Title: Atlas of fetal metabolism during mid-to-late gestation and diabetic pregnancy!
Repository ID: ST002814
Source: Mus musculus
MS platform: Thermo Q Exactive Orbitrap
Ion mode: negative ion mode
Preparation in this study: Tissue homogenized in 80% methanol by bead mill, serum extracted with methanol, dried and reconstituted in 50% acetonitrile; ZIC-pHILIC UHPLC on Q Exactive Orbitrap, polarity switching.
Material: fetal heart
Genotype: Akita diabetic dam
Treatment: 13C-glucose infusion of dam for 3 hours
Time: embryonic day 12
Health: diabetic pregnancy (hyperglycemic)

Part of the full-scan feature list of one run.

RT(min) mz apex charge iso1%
22.34 133.017 1.1e4 - -
22.34 242.103 7.3e3 - -
22.40 183.030 4.0e4 - -
22.40 96.959 1.4e4 - -
22.40 87.019 8.6e3 - -
22.45 176.935 6.4e4 - -
22.45 142.962 1.7e4 - -
22.45 76.990 1.1e4 - -
22.51 190.918 2.2e4 - -
22.51 132.983 1.4e4 - -
22.51 198.916 1.4e4 - -
22.51 334.042 9.6e3 - -
22.51 139.013 7.4e3 - -
22.57 134.960 4.6e4 - -
22.57 188.953 2.1e4 - -
22.57 266.038 1.6e4 - -
22.57 322.861 1.4e4 - -
22.57 101.034 8.8e3 - -
22.63 140.964 1.1e5 1 14
22.63 180.957 9.6e4 - -
22.63 114.950 5.4e4 - -
22.63 268.070 4.1e4 - -
22.63 262.907 4.0e4 - -
22.63 148.960 3.4e4 - -
22.63 280.905 3.0e4 - -
22.63 256.890 2.8e4 - -
22.63 306.896 2.4e4 - -
22.63 214.933 2.1e4 - -
22.63 371.964 2.0e4 - -
22.63 284.048 2.0e4 - -
22.63 113.034 2.0e4 - -
22.63 290.016 2.0e4 - -
22.63 312.901 1.9e4 - -
22.63 240.021 1.7e4 - -
22.63 346.876 1.4e4 - -
22.63 247.911 1.3e4 - -
22.63 411.957 1.2e4 - -
22.63 238.948 1.1e4 - -
22.63 200.932 8.1e3 - -
22.63 174.940 7.6e3 - -
